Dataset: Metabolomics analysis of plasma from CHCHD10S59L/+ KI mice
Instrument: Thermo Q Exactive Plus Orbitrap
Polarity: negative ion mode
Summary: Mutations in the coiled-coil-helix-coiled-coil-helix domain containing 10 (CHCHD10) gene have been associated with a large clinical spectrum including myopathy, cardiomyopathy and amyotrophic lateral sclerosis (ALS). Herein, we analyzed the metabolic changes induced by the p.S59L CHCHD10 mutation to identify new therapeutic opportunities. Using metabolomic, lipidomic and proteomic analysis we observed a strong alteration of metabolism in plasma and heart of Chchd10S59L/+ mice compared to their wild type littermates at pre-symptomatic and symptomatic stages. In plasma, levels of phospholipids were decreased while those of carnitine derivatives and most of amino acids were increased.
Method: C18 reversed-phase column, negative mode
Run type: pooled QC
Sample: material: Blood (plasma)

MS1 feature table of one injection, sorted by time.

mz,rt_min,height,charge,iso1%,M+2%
119.034,5.16,4.1e5,-,-,-
118.926,5.21,2.6e5,-,-,-
118.926,5.23,2.7e5,-,-,-
117.918,5.26,1.8e5,-,-,-
99.925,5.26,6.5e5,-,-,-
187.061,5.26,6.0e5,1,10,-
348.006,5.27,1.0e6,1,14,-
339.058,5.27,1.8e5,1,13,-
333.041,5.28,4.2e5,1,15,-
113.925,5.28,3.3e5,-,-,-
261.042,5.28,2.6e5,1,11,35
338.947,5.28,2.5e5,1,17,66
336.950,5.28,2.0e5,-,-,-
351.014,5.28,1.6e5,1,19,-
407.173,5.28,4.9e5,1,26,-
394.011,5.28,4.8e5,1,17,-
116.049,5.28,3.8e5,-,-,-
287.044,5.28,3.8e5,1,18,-
429.155,5.28,3.5e5,1,27,-
552.096,5.28,2.4e5,1,28,-
357.021,5.29,1.6e5,1,19,-
118.926,5.29,2.7e5,-,-,-
249.063,5.29,3.9e5,1,14,-
100.003,5.33,2.5e5,-,-,-
117.055,5.34,1.7e5,-,-,-
204.981,5.35,4.9e5,1,8,5
118.926,5.35,2.6e5,-,-,-
262.034,5.35,2.1e5,-,-,-
197.808,5.36,2.0e5,-,-,-
118.926,5.37,2.8e5,-,-,-
301.057,5.40,6.6e5,1,14,-
213.004,5.43,2.4e5,1,9,-
185.042,5.43,1.8e5,-,-,-
261.979,5.45,2.3e5,-,-,-
118.926,5.46,2.6e5,-,-,-
119.034,5.47,4.0e5,-,-,-
118.926,5.53,2.7e5,-,-,-
118.926,5.54,2.5e5,-,-,-
159.859,5.54,2.1e5,-,-,-
117.918,5.55,1.9e5,-,-,-
428.112,5.57,8.8e5,1,20,31
219.845,5.58,1.6e5,-,-,-
125.023,5.59,2.2e5,-,-,-
132.867,5.59,2.7e5,-,-,-
414.097,5.59,2.2e5,1,23,36
118.926,5.62,2.6e5,-,-,-
209.834,5.62,1.9e5,-,-,-
99.925,5.62,6.0e5,-,-,-
207.836,5.62,5.7e5,-,-,-
205.839,5.62,5.6e5,-,-,-
195.077,5.63,1.6e5,1,13,-
103.039,5.65,2.3e5,-,-,-
225.088,5.65,2.0e5,-,-,-
184.061,5.66,3.8e5,1,10,-
286.091,5.66,3.2e5,1,10,-
271.015,5.66,1.6e5,-,-,-
118.926,5.67,2.9e5,-,-,-
190.928,5.68,2.5e5,-,-,-
99.925,5.70,7.2e5,-,-,-
176.038,5.70,6.2e5,-,-,-
118.926,5.72,2.7e5,-,-,-
61.987,5.73,3.0e5,-,-,-
202.018,5.73,1.6e5,-,-,-
357.083,5.74,3.9e5,1,19,-
118.926,5.74,2.6e5,-,-,-
119.034,5.74,4.0e5,1,5,-
200.092,5.78,1.8e5,1,13,-
109.065,5.79,3.7e5,1,8,-
153.055,5.79,2.8e5,1,12,-
171.066,5.79,2.3e5,1,11,-
118.926,5.81,2.6e5,-,-,-
196.028,5.81,9.4e5,1,8,-
203.082,5.81,2.1e5,1,10,-
365.136,5.82,8.0e5,1,18,3
117.055,5.82,3.6e5,-,-,-
119.034,5.83,4.0e5,-,-,-
204.051,5.84,3.7e5,-,-,-
158.009,5.84,1.8e5,-,-,-
118.926,5.85,2.8e5,-,-,-
204.124,5.85,2.1e5,-,-,-
117.918,5.85,2.0e5,-,-,-
189.076,5.87,2.0e5,-,-,-
118.926,5.89,2.6e5,-,-,-
125.872,5.90,1.6e5,-,-,-
117.918,5.92,2.0e5,-,-,-
118.926,5.93,3.0e5,-,-,-
164.035,5.94,2.4e5,-,-,-
395.194,5.94,4.9e5,1,18,-
93.033,5.95,2.3e5,1,13,-
118.926,5.96,2.8e5,-,-,-
287.017,5.99,7.0e5,1,10,7
118.926,5.99,2.5e5,-,-,-
187.061,6.01,2.3e5,-,-,-
163.039,6.03,1.8e5,-,-,-
249.038,6.03,2.9e5,1,13,-
328.163,6.03,2.0e5,-,-,-
175.097,6.03,1.9e5,-,-,-
187.941,6.04,1.6e5,-,-,-
202.108,6.06,1.7e5,-,-,-
119.034,6.08,4.5e5,-,-,-
102.956,6.09,2.1e5,-,-,-
117.918,6.10,2.0e5,-,-,-
118.926,6.11,2.8e5,-,-,-
96.968,6.14,4.2e5,-,-,-
99.925,6.14,7.2e5,-,-,-
118.926,6.14,2.8e5,-,-,-
61.987,6.15,2.9e5,-,-,-
61.987,6.19,2.9e5,-,-,-
270.121,6.20,1.6e5,1,13,-
168.066,6.24,2.0e5,-,-,-
61.987,6.25,3.2e5,-,-,-
131.070,6.26,2.6e5,1,8,-
118.926,6.26,2.9e5,-,-,-
259.130,6.27,3.7e5,1,15,-
167.032,6.28,8.3e5,-,-,-
101.060,6.28,4.6e5,-,-,-
202.108,6.28,4.9e5,1,11,-
156.066,6.29,6.9e5,1,9,-
274.003,6.29,2.6e5,-,-,-
118.926,6.29,2.7e5,-,-,-
229.003,6.29,1.7e5,-,-,-
180.030,6.29,1.6e5,-,-,-
289.974,6.30,2.9e5,-,-,-
132.867,6.32,3.0e5,-,-,-
158.081,6.33,7.7e5,1,8,-
61.987,6.34,2.9e5,-,-,-
117.918,6.36,2.2e5,-,-,-
144.045,6.39,6.2e5,-,-,-
276.157,6.39,1.9e5,-,-,-
118.926,6.40,2.7e5,-,-,-
169.014,6.43,3.5e5,1,8,-
190.054,6.45,7.1e5,1,10,5
118.926,6.46,3.1e5,-,-,-
128.034,6.49,4.2e5,1,5,-
281.112,6.49,1.6e5,-,-,-
118.926,6.50,2.7e5,-,-,-
219.087,6.50,7.0e5,-,-,-
171.066,6.50,1.8e5,-,-,-
222.077,6.51,6.3e5,-,-,-
136.871,6.51,3.6e5,-,-,-
118.926,6.51,2.7e5,-,-,-
61.987,6.52,3.2e5,-,-,-
285.182,6.52,2.1e5,-,-,-
227.104,6.54,2.0e5,1,13,-
119.034,6.56,4.5e5,-,-,-
99.925,6.56,6.9e5,-,-,-
226.070,6.58,2.9e5,-,-,-
118.926,6.59,2.8e5,-,-,-
337.144,6.59,2.6e5,1,16,-
117.918,6.60,2.5e5,-,-,-
174.022,6.61,8.0e5,1,7,-
119.034,6.62,4.0e5,-,-,-
269.067,6.66,3.9e5,1,11,-
178.977,6.69,1.9e5,-,-,-
202.108,6.72,6.7e5,1,11,-
139.039,6.72,2.9e5,-,-,-
118.926,6.72,2.7e5,-,-,-
289.051,6.76,1.7e5,-,-,-
118.926,6.76,3.0e5,-,-,-
321.149,6.76,5.1e5,1,15,4
182.045,6.77,9.9e5,1,9,-
250.033,6.77,6.4e5,1,11,-
122.024,6.77,2.3e5,-,-,-
314.209,6.77,2.1e5,1,16,-
372.974,6.77,1.8e5,-,-,-
123.031,6.77,4.4e5,1,8,6
96.968,6.78,3.8e5,-,-,-
206.043,6.78,1.6e5,-,-,-
127.039,6.85,5.2e5,1,7,-
226.108,6.88,2.4e5,1,12,-
244.119,6.89,6.9e5,1,13,-
146.960,6.89,3.5e5,-,-,-
279.102,6.91,2.9e5,1,13,-
118.926,6.92,3.0e5,-,-,-
251.114,6.92,2.5e5,-,-,-
189.076,6.92,1.8e5,-,-,-
61.987,6.93,3.0e5,-,-,-
315.097,6.93,1.7e5,-,-,-
293.115,6.94,9.0e5,1,16,2
344.999,6.95,2.5e5,-,-,-
342.000,6.96,3.9e5,-,-,-
340.001,6.96,2.1e5,-,-,-
411.983,6.96,2.1e5,-,-,-
143.070,6.99,2.4e5,-,-,-
117.918,7.00,2.4e5,-,-,-
226.070,7.01,3.3e5,1,11,-
109.028,7.01,3.7e5,-,-,-
206.046,7.01,2.3e5,-,-,-
189.989,7.03,4.3e5,-,-,-
118.926,7.03,2.9e5,-,-,-
190.982,7.03,2.9e5,-,-,-
117.918,7.04,2.3e5,-,-,-
113.925,7.06,4.3e5,-,-,-
109.028,7.06,4.1e5,-,-,-
157.050,7.06,1.6e5,-,-,-
246.992,7.07,2.3e5,-,-,-
118.926,7.08,2.9e5,-,-,-
425.103,7.09,3.6e5,1,19,-
215.868,7.10,7.8e5,-,-,-
308.009,7.10,6.1e5,-,-,-
